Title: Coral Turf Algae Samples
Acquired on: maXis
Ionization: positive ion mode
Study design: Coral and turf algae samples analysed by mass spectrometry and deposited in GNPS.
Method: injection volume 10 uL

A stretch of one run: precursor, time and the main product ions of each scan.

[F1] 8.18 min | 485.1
[166.1,7]
[184.1,8]
[185.1,6]
[221.1,9]
[225.1,6]
[285.1,6]
[333.6,6]
[396.9,6]
[401.2,7]
[446.1,6]
[482.4,18]
[483.4,11]
[484.8,6]
[485.1,100]

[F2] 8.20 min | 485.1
[104.1,5]
[149.1,2]
[159.0,1]
[184.1,2]
[196.9,2]
[224.1,2]
[225.1,2]
[227.0,4]
[302.1,2]
[324.2,1]
[401.2,2]
[429.0,2]
[446.0,2]
[450.9,2]
[460.6,2]
[482.4,6]
[485.1,100]
[485.4,2]

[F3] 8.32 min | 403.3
[179.2,7]
[231.9,7]
[264.9,7]
[335.3,8]
[359.3,6]
[380.7,7]
[385.1,6]
[386.4,6]
[401.3,5]
[403.2,8]
[403.3,100]

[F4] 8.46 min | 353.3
[98.8,9]
[122.1,5]
[129.1,4]
[218.5,4]
[257.2,4]
[285.1,4]
[287.7,3]
[295.3,4]
[313.3,4]
[331.3,4]
[334.7,3]
[351.2,27]
[353.3,100]

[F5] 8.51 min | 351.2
[91.1,5]
[108.1,5]
[145.0,5]
[154.0,4]
[193.1,6]
[201.1,5]
[224.5,6]
[250.1,5]
[252.1,5]
[295.7,6]
[312.9,5]
[313.3,8]
[331.3,8]
[349.2,6]
[349.3,5]
[351.2,5]
[351.2,100]

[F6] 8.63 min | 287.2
[105.1,12]
[106.1,7]
[114.1,7]
[121.0,7]
[141.6,6]
[145.1,7]
[147.1,6]
[151.5,6]
[157.1,6]
[161.1,10]
[175.1,15]
[188.2,7]
[199.2,6]
[215.2,11]
[243.2,8]
[244.2,6]
[269.2,27]
[287.2,100]

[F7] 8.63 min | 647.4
[188.1,6]
[202.8,5]
[235.1,6]
[240.0,5]
[268.2,6]
[277.2,5]
[343.2,100]
[344.2,29]
[345.2,9]
[347.2,6]
[349.2,5]
[361.2,32]
[361.3,11]
[362.2,17]
[379.2,6]
[438.6,5]
[644.6,6]
[647.4,11]

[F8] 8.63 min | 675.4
[93.1,7]
[137.2,7]
[150.4,8]
[225.1,7]
[228.1,12]
[315.3,7]
[327.2,18]
[349.2,100]
[350.2,13]
[365.2,8]
[370.2,8]
[371.2,7]
[373.2,8]
[425.2,7]
[469.2,10]
[540.2,9]
[672.3,7]
[675.4,69]

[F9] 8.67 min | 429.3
[227.0,13]
[343.1,7]
[408.3,8]
[429.3,100]
[429.4,7]
[429.7,7]

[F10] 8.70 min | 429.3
[101.1,5]
[159.0,7]
[170.1,4]
[205.2,3]
[223.6,4]
[227.0,10]
[318.6,4]
[333.2,4]
[336.3,4]
[353.2,4]
[358.9,3]
[381.1,5]
[385.8,3]
[394.2,4]
[409.2,4]
[409.3,4]
[427.3,4]
[429.3,100]

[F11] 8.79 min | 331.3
[70.6,10]
[119.1,17]
[135.1,13]
[145.1,9]
[159.1,9]
[187.2,11]
[189.2,14]
[203.2,11]
[216.7,10]
[219.1,10]
[221.6,9]
[229.2,10]
[233.2,17]
[235.2,10]
[247.2,16]
[285.2,11]
[313.2,11]
[331.3,100]

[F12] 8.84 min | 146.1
[47.7,9]
[49.7,8]
[53.3,8]
[68.8,7]
[75.6,8]
[83.8,8]
[100.1,8]
[104.0,100]
[105.0,6]
[106.0,21]
[122.0,65]
[124.0,29]
[128.9,8]
[130.0,7]
[132.0,60]
[134.0,40]
[134.0,6]
[146.1,77]

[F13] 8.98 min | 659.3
[225.2,1]
[235.0,1]
[309.2,2]
[322.1,1]
[345.2,1]
[356.9,1]
[391.2,2]
[392.2,1]
[439.2,1]
[480.2,1]
[485.7,1]
[556.8,1]
[605.4,1]
[639.3,2]
[656.4,1]
[659.2,1]
[659.3,100]
[659.5,1]

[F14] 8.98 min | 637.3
[147.1,11]
[148.1,4]
[175.0,4]
[227.0,5]
[239.0,9]
[295.1,3]
[337.0,40]
[338.0,8]
[351.2,3]
[393.1,39]
[394.1,7]
[469.1,14]
[525.2,15]
[526.2,5]
[581.2,48]
[582.2,12]
[583.2,5]
[637.3,100]

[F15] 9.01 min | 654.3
[59.4,17]
[169.1,14]
[227.0,16]
[239.1,19]
[337.0,21]
[339.3,16]
[366.9,15]
[375.2,14]
[378.9,14]
[393.1,31]
[393.9,14]
[525.2,24]
[525.2,26]
[581.3,27]
[582.3,21]
[637.3,100]
[637.5,17]
[638.3,28]

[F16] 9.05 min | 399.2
[131.0,6]
[156.1,10]
[157.0,6]
[171.1,8]
[220.0,10]
[283.3,8]
[397.3,7]
[399.2,100]
[399.3,15]

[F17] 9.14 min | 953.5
[51.8,3]
[226.9,7]
[401.3,2]
[406.1,3]
[407.1,3]
[464.9,3]
[517.3,3]
[545.9,3]
[582.9,3]
[677.3,9]
[678.3,4]
[678.4,3]
[679.3,11]
[680.3,7]
[791.5,7]
[820.7,3]
[953.3,3]
[953.5,100]

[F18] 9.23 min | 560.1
[116.0,22]
[220.9,22]
[301.2,100]
[302.2,54]
[352.9,22]
[361.1,22]
[492.1,45]
[560.1,79]
[560.4,44]

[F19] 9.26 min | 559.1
[133.1,2]
[181.5,1]
[226.9,2]
[268.0,2]
[288.9,1]
[301.2,4]
[302.2,2]
[329.9,1]
[353.7,1]
[359.1,2]
[437.2,1]
[498.4,2]
[536.4,2]
[556.4,2]
[557.0,2]
[558.9,2]
[559.1,100]
[559.4,3]

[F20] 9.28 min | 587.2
[190.1,7]
[210.1,7]
[311.2,7]
[454.3,9]
[455.2,12]
[483.2,11]
[483.2,13]
[483.5,7]
[484.2,7]
[484.2,12]
[487.2,7]
[492.9,7]
[511.2,16]
[527.2,13]
[556.4,8]
[585.4,8]
[586.8,7]
[587.2,100]

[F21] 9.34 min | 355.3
[159.6,6]
[182.1,5]
[187.1,6]
[211.1,5]
[213.1,5]
[295.3,6]
[313.3,7]
[314.3,7]
[315.3,6]
[331.3,9]
[332.3,10]
[337.3,6]
[352.2,6]
[353.2,5]
[353.3,11]
[355.3,100]

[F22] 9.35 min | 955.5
[161.1,3]
[205.1,3]
[259.2,4]
[378.2,3]
[515.2,3]
[600.8,4]
[610.4,3]
[679.3,30]
[680.3,6]
[681.3,6]
[793.5,3]
[794.5,3]
[799.5,3]
[854.6,3]
[924.9,4]
[953.5,4]
[955.4,4]
[955.5,100]

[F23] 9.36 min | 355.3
[98.4,9]
[135.1,7]
[222.1,6]
[285.7,8]
[314.1,8]
[314.3,7]
[331.3,13]
[332.3,5]
[334.1,6]
[349.3,8]
[353.3,13]
[355.1,8]
[355.2,8]
[355.3,100]

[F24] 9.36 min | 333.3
[93.1,8]
[121.1,6]
[133.1,6]
[135.1,12]
[171.1,6]
[175.1,6]
[177.2,8]
[181.1,6]
[189.1,13]
[191.2,7]
[195.1,8]
[205.2,7]
[221.2,9]
[249.2,14]
[263.2,7]
[297.3,7]
[316.3,6]
[333.3,100]

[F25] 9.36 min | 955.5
[133.1,3]
[173.1,2]
[227.0,2]
[333.3,4]
[347.1,3]
[377.2,7]
[378.2,3]
[518.3,2]
[611.5,2]
[678.3,2]
[679.3,24]
[680.3,11]
[681.6,3]
[682.3,2]
[793.5,2]
[794.5,4]
[921.2,3]
[955.5,100]

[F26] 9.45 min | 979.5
[131.6,7]
[170.9,7]
[227.0,13]
[239.2,7]
[286.2,9]
[293.0,10]
[347.1,8]
[348.1,7]
[352.9,7]
[359.0,8]
[515.9,8]
[545.3,8]
[634.9,8]
[677.3,19]
[705.3,21]
[706.4,8]
[867.8,9]
[979.5,100]

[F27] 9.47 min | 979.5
[97.0,3]
[227.0,5]
[229.2,3]
[280.6,3]
[325.2,4]
[332.2,3]
[430.9,4]
[677.3,10]
[678.3,6]
[702.9,4]
[705.3,14]
[706.4,4]
[805.4,3]
[817.5,6]
[879.3,3]
[960.7,3]
[979.5,100]
[979.7,3]

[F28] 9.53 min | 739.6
[120.3,8]
[227.0,21]
[272.0,7]
[307.3,6]
[328.9,7]
[371.2,7]
[381.3,100]
[382.3,25]
[383.3,8]
[384.3,7]
[385.2,8]
[385.2,8]
[404.3,6]
[483.2,9]
[533.7,7]
[556.9,8]
[737.5,7]
[739.6,7]

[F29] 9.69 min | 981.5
[227.0,20]
[227.0,7]
[304.9,7]
[365.1,8]
[430.9,14]
[432.0,8]
[518.3,9]
[664.4,8]
[679.3,10]
[680.3,10]
[705.4,7]
[728.8,7]
[810.8,8]
[820.5,7]
[917.8,8]
[938.3,7]
[941.1,7]
[981.6,100]

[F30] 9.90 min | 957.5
[76.6,3]
[159.0,5]
[175.1,3]
[227.0,5]
[347.1,5]
[348.1,3]
[463.2,3]
[488.9,3]
[566.9,3]
[592.8,3]
[679.3,9]
[681.3,9]
[682.4,3]
[793.2,3]
[795.5,7]
[898.6,3]
[957.6,100]
[957.7,4]

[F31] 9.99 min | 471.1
[67.0,3]
[103.9,2]
[116.1,10]
[126.0,4]
[130.0,2]
[132.0,3]
[159.0,2]
[172.1,14]
[173.1,5]
[174.1,3]
[244.3,3]
[268.0,4]
[271.0,2]
[286.0,4]
[467.8,3]
[469.3,2]
[471.1,100]
[471.3,3]

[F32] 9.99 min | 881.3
[172.1,19]
[201.0,7]
[227.0,8]
[268.0,4]
[271.0,4]
[316.2,4]
[362.9,4]
[382.9,4]
[388.9,4]
[471.1,100]
[472.1,23]
[473.1,75]
[474.1,21]
[475.1,14]
[488.9,4]
[559.5,4]
[566.9,4]
[608.9,4]

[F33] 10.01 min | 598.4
[144.1,6]
[159.0,4]
[223.6,5]
[227.0,9]
[362.9,7]
[378.9,4]
[487.3,4]
[529.4,5]
[562.4,4]
[587.4,4]
[595.4,24]
[595.9,4]
[595.9,14]
[596.4,10]
[596.4,11]
[596.8,5]
[598.3,6]
[598.4,100]

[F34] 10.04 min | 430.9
[60.9,14]
[67.9,9]
[83.9,9]
[111.0,13]
[157.0,10]
[159.0,16]
[161.0,10]
[227.0,100]
[227.1,9]
[228.0,8]
[229.0,10]
[294.9,8]
[395.2,10]
[398.7,11]
[428.2,9]
[429.2,10]
[429.3,10]
[431.3,8]

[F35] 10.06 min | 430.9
[144.9,7]
[159.0,22]
[165.0,7]
[172.1,6]
[195.0,7]
[216.4,8]
[224.2,7]
[227.0,100]
[228.0,12]
[276.9,6]
[278.2,7]
[290.7,7]
[295.9,6]
[320.9,8]
[323.2,7]
[411.3,6]
[428.7,7]
[429.4,6]

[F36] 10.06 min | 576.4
[83.3,8]
[226.9,9]
[232.1,11]
[281.2,7]
[417.3,9]
[439.3,9]
[442.8,8]
[443.0,7]
[509.6,7]
[529.3,7]
[566.2,7]
[566.4,8]
[572.8,8]
[573.4,8]
[573.9,8]
[574.4,29]
[574.6,7]
[576.4,100]

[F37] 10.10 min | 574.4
[163.0,72]
[179.0,79]
[215.1,100]
[235.1,62]
[242.9,76]
[243.9,67]
[306.9,50]
[371.2,72]
[402.3,100]
[417.2,81]
[447.9,78]
[513.3,62]
[540.4,69]
[541.5,78]
[571.4,43]
[574.4,72]
[574.8,67]

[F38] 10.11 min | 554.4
[216.9,5]
[227.0,5]
[261.1,4]
[337.3,4]
[362.9,3]
[420.9,4]
[525.3,4]
[541.9,4]
[543.4,6]
[545.3,5]
[551.4,8]
[551.6,5]
[551.9,5]
[552.4,10]
[554.2,4]
[554.4,100]
[554.4,4]
[554.5,3]

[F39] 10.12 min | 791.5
[147.1,9]
[159.0,6]
[184.1,6]
[187.2,7]
[227.0,6]
[232.9,6]
[278.1,6]
[320.9,7]
[333.2,7]
[363.9,10]
[420.9,7]
[515.3,23]
[516.3,12]
[517.3,18]
[518.3,10]
[626.5,6]
[663.7,7]
[791.5,100]

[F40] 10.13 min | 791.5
[107.1,3]
[112.1,3]
[135.1,3]
[137.1,3]
[159.0,4]
[163.1,3]
[227.0,7]
[244.1,4]
[277.0,3]
[362.9,4]
[430.9,4]
[515.3,16]
[516.3,7]
[517.3,16]
[518.3,4]
[519.3,3]
[520.3,4]
[791.5,100]

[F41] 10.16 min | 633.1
[61.9,7]
[75.7,6]
[117.1,5]
[159.0,17]
[223.4,5]
[227.0,25]
[298.2,6]
[362.9,22]
[430.9,21]
[432.9,6]
[446.4,6]
[554.9,7]
[566.9,6]
[599.9,6]
[631.1,6]
[631.4,7]
[633.1,100]
[633.4,16]

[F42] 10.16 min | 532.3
[226.9,6]
[230.9,8]
[246.1,6]
[332.9,7]
[358.8,6]
[455.3,6]
[463.2,7]
[465.2,6]
[495.3,7]
[521.4,6]
[521.9,7]
[522.4,6]
[529.3,6]
[529.4,14]
[529.9,6]
[530.1,6]
[532.3,8]
[532.4,100]

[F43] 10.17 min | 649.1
[159.0,8]
[207.9,7]
[227.0,10]
[362.9,6]
[379.9,7]
[382.3,7]
[388.9,8]
[430.9,8]
[447.9,5]
[501.9,6]
[517.1,7]
[606.4,7]
[645.5,6]
[647.4,8]
[649.1,100]

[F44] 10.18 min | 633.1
[141.0,2]
[159.0,7]
[207.0,2]
[227.0,11]
[294.9,3]
[362.9,15]
[363.9,3]
[430.9,7]
[431.9,3]
[443.6,3]
[498.9,3]
[519.2,3]
[598.4,6]
[598.9,2]
[613.4,2]
[631.4,3]
[633.2,100]
[633.4,4]

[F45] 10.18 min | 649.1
[133.0,6]
[227.0,15]
[238.9,9]
[244.1,8]
[332.9,7]
[389.2,7]
[442.9,7]
[443.9,6]
[444.9,7]
[447.9,6]
[513.0,6]
[513.0,6]
[515.9,8]
[645.5,6]
[647.4,9]
[647.5,6]
[649.1,100]
[649.5,5]

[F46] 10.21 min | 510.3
[144.1,10]
[185.0,6]
[203.1,8]
[227.0,12]
[306.2,7]
[308.9,7]
[335.2,6]
[373.2,7]
[398.2,7]
[402.3,6]
[437.2,7]
[471.1,6]
[490.8,8]
[507.3,14]
[507.9,6]
[508.3,18]
[510.3,100]
[510.4,6]

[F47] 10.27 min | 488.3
[78.8,4]
[144.1,5]
[159.0,4]
[216.9,4]
[219.3,5]
[227.0,6]
[232.6,5]
[286.0,4]
[298.2,5]
[351.2,5]
[352.9,6]
[373.2,5]
[423.3,5]
[477.3,6]
[485.2,5]
[485.3,7]
[485.8,7]
[488.3,100]

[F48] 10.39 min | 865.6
[207.1,6]
[227.0,44]
[255.9,8]
[283.0,8]
[294.9,7]
[346.2,7]
[362.9,11]
[363.0,7]
[388.8,7]
[472.9,7]
[481.2,9]
[498.9,7]
[634.9,7]
[691.8,9]
[728.8,7]
[761.8,8]
[784.8,7]
[865.6,100]

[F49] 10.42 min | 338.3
[111.1,6]
[111.1,6]
[163.1,5]
[167.1,7]
[182.2,6]
[195.2,6]
[209.2,6]
[212.2,6]
[240.2,6]
[251.2,6]
[255.3,6]
[282.3,9]
[303.3,13]
[304.3,8]
[321.3,31]
[322.3,12]
[338.3,100]
[338.4,7]

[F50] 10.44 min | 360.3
[121.0,5]
[159.0,40]
[227.0,34]
[229.5,6]
[312.2,5]
[320.2,5]
[360.3,100]

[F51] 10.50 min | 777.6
[159.0,8]
[223.0,8]
[227.0,26]
[235.1,11]
[242.9,11]
[267.1,9]
[405.2,9]
[417.1,8]
[430.9,9]
[442.9,9]
[456.3,9]
[516.4,12]
[634.9,8]
[638.4,9]
[641.4,9]
[702.9,10]
[708.3,10]
[777.6,100]

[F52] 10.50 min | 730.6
[48.9,6]
[159.0,6]
[184.9,6]
[227.0,14]
[252.9,10]
[262.2,7]
[298.9,6]
[360.3,5]
[393.3,100]
[394.3,16]
[395.3,10]
[395.9,7]
[430.9,10]
[481.2,6]
[598.4,6]
[625.9,5]
[727.5,10]
[728.5,9]

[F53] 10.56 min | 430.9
[99.8,5]
[128.0,6]
[159.0,14]
[179.0,4]
[227.0,100]
[250.9,5]
[281.1,6]
[294.9,8]
[303.2,6]
[335.2,6]
[360.3,5]
[362.9,6]
[363.3,5]
[372.3,6]
[429.2,12]
[431.2,6]
[431.3,5]

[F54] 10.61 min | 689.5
[182.0,6]
[185.1,6]
[192.3,10]
[216.9,6]
[227.0,18]
[228.0,7]
[235.1,7]
[362.9,9]
[430.9,6]
[483.9,6]
[488.9,10]
[489.0,6]
[532.8,6]
[556.9,7]
[651.5,6]
[689.4,6]
[689.4,12]
[689.5,100]

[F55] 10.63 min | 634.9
[99.0,8]
[135.0,8]
[159.0,40]
[174.9,8]
[178.1,8]
[182.9,9]
[227.0,100]
[228.0,14]
[263.1,13]
[294.9,16]
[338.9,8]
[362.9,69]
[430.9,83]
[498.9,26]
[566.9,14]
[568.4,9]
[594.2,11]
[634.5,18]

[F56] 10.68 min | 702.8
[82.2,11]
[159.0,59]
[160.0,9]
[171.0,9]
[219.0,9]
[227.0,90]
[230.0,10]
[250.0,9]
[294.9,10]
[362.9,26]
[374.3,11]
[430.9,100]
[431.9,10]
[438.3,10]
[498.9,22]
[566.9,34]
[567.9,9]
[667.9,10]

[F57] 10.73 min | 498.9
[141.0,5]
[157.0,5]
[159.0,31]
[184.9,5]
[213.3,5]
[220.9,5]
[227.0,100]
[228.0,10]
[294.9,13]
[362.9,8]
[430.9,5]
[437.3,6]
[485.4,7]
[496.3,5]
[496.3,6]
[496.8,5]
[498.8,6]
[498.9,6]

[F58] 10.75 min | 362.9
[48.9,5]
[93.3,6]
[156.1,5]
[159.0,38]
[227.0,100]
[227.9,5]
[259.0,6]
[261.0,5]
[293.1,7]
[319.9,6]
[333.1,6]
[337.1,5]
[360.2,5]
[361.0,5]
[361.2,4]
[363.2,5]
[363.2,6]
[363.3,5]

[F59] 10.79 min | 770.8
[98.4,11]
[159.0,41]
[227.0,100]
[228.0,11]
[252.9,7]
[294.3,9]
[294.9,8]
[362.9,35]
[430.9,50]
[431.9,11]
[432.0,8]
[498.9,56]
[558.9,7]
[566.9,30]
[622.4,7]
[634.9,17]
[702.9,8]
[770.8,7]

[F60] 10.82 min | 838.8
[159.0,17]
[216.9,6]
[227.0,100]
[228.0,14]
[242.9,5]
[312.4,5]
[357.9,6]
[362.9,20]
[407.3,6]
[430.9,26]
[498.9,11]
[499.9,7]
[566.9,20]
[634.9,23]
[702.9,22]
[705.8,5]
[770.9,8]
[838.8,6]

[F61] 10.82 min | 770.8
[158.0,9]
[159.0,22]
[227.0,100]
[227.9,10]
[357.2,10]
[362.9,20]
[388.9,8]
[430.9,16]
[498.9,34]
[499.9,11]
[566.9,18]
[634.9,20]
[702.9,16]
[703.0,9]
[760.8,8]
[766.6,8]
[770.5,8]
[770.8,13]

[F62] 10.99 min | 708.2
[159.0,12]
[176.0,12]
[201.0,13]
[218.9,16]
[227.0,52]
[242.9,13]
[271.0,11]
[306.9,13]
[385.2,11]
[387.1,12]
[643.5,15]
[673.4,11]
[705.5,21]
[705.5,12]
[706.6,16]
[707.9,12]
[708.2,100]
[708.2,17]

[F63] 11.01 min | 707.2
[159.0,4]
[218.9,4]
[227.0,15]
[241.4,4]
[242.9,3]
[362.9,6]
[364.2,3]
[371.1,3]
[430.9,5]
[431.9,4]
[493.0,3]
[568.9,3]
[671.1,4]
[673.0,3]
[703.5,3]
[707.0,3]
[707.2,100]
[707.5,6]

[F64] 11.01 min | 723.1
[159.0,9]
[226.9,21]
[227.9,5]
[242.9,5]
[245.1,5]
[337.1,6]
[342.0,5]
[362.9,7]
[380.9,6]
[386.9,5]
[447.9,7]
[472.9,5]
[511.8,5]
[670.2,5]
[720.5,6]
[721.5,8]
[723.1,100]
[723.5,6]

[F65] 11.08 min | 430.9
[91.0,4]
[122.6,3]
[159.0,21]
[165.0,4]
[169.9,3]
[178.3,3]
[211.0,3]
[216.9,4]
[227.0,100]
[228.0,7]
[294.9,3]
[318.9,4]
[322.8,4]
[363.9,3]
[420.3,3]
[428.2,4]
[428.7,3]
[429.3,13]

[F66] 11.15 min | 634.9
[74.3,8]
[159.0,66]
[176.0,8]
[217.0,7]
[227.0,100]
[228.0,12]
[228.5,8]
[294.9,10]
[362.9,65]
[363.9,9]
[430.9,77]
[431.9,17]
[432.9,8]
[498.9,21]
[566.9,14]
[601.9,7]
[633.1,9]
[634.9,9]

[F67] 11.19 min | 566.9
[100.7,11]
[159.0,71]
[200.9,15]
[227.0,100]
[229.0,12]
[264.9,11]
[294.9,45]
[295.9,9]
[296.1,11]
[362.9,77]
[363.9,15]
[427.9,10]
[430.9,100]
[431.9,10]
[498.9,12]
[533.8,13]
[564.4,9]
[565.4,16]

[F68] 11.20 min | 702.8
[91.0,7]
[133.0,8]
[159.0,33]
[200.9,8]
[216.9,8]
[227.0,100]
[228.0,8]
[232.9,9]
[294.9,9]
[362.9,29]
[364.9,7]
[366.9,7]
[430.9,66]
[432.9,9]
[498.9,25]
[517.8,7]
[566.9,22]
[699.5,10]

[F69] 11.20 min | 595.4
[133.1,8]
[226.9,16]
[230.9,9]
[252.9,8]
[262.9,8]
[282.2,10]
[352.9,8]
[362.9,16]
[392.8,8]
[469.2,8]
[483.1,15]
[526.4,8]
[526.9,8]
[562.3,11]
[562.4,13]
[566.9,11]
[589.7,11]
[595.4,100]

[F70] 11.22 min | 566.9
[159.0,30]
[161.0,5]
[212.6,5]
[227.0,100]
[228.0,10]
[241.9,6]
[294.9,21]
[295.9,7]
[362.9,59]
[363.9,7]
[364.9,6]
[430.9,29]
[431.9,8]
[498.9,7]
[563.4,6]
[563.8,5]
[565.4,6]
[566.9,8]

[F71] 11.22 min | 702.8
[92.0,10]
[159.0,53]
[221.1,10]
[227.0,74]
[273.5,12]
[294.9,9]
[362.9,73]
[404.9,9]
[430.9,100]
[431.9,12]
[432.9,8]
[498.9,22]
[499.9,11]
[542.9,9]
[566.9,31]
[630.8,8]
[699.4,11]
[701.0,9]

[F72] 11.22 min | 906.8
[159.0,15]
[227.0,100]
[293.0,10]
[294.9,20]
[352.9,8]
[362.9,46]
[430.9,50]
[566.9,15]
[567.9,9]
[634.9,26]
[635.9,19]
[638.8,9]
[683.8,8]
[702.9,35]
[704.9,9]
[770.8,21]
[838.8,13]
[904.6,12]

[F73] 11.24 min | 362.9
[68.5,7]
[70.1,11]
[91.0,6]
[127.8,8]
[159.0,87]
[170.3,7]
[177.0,7]
[185.1,6]
[202.2,7]
[227.0,100]
[228.0,13]
[292.9,6]
[297.0,6]
[360.4,8]
[361.1,6]
[361.2,6]
[363.2,6]
[363.2,20]

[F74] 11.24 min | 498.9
[54.2,7]
[91.0,5]
[159.0,21]
[172.7,5]
[184.9,5]
[186.6,6]
[227.0,100]
[228.0,12]
[229.0,6]
[294.9,5]
[360.3,5]
[362.9,24]
[364.9,10]
[430.9,13]
[461.7,5]
[463.3,7]
[496.4,5]
[496.8,7]
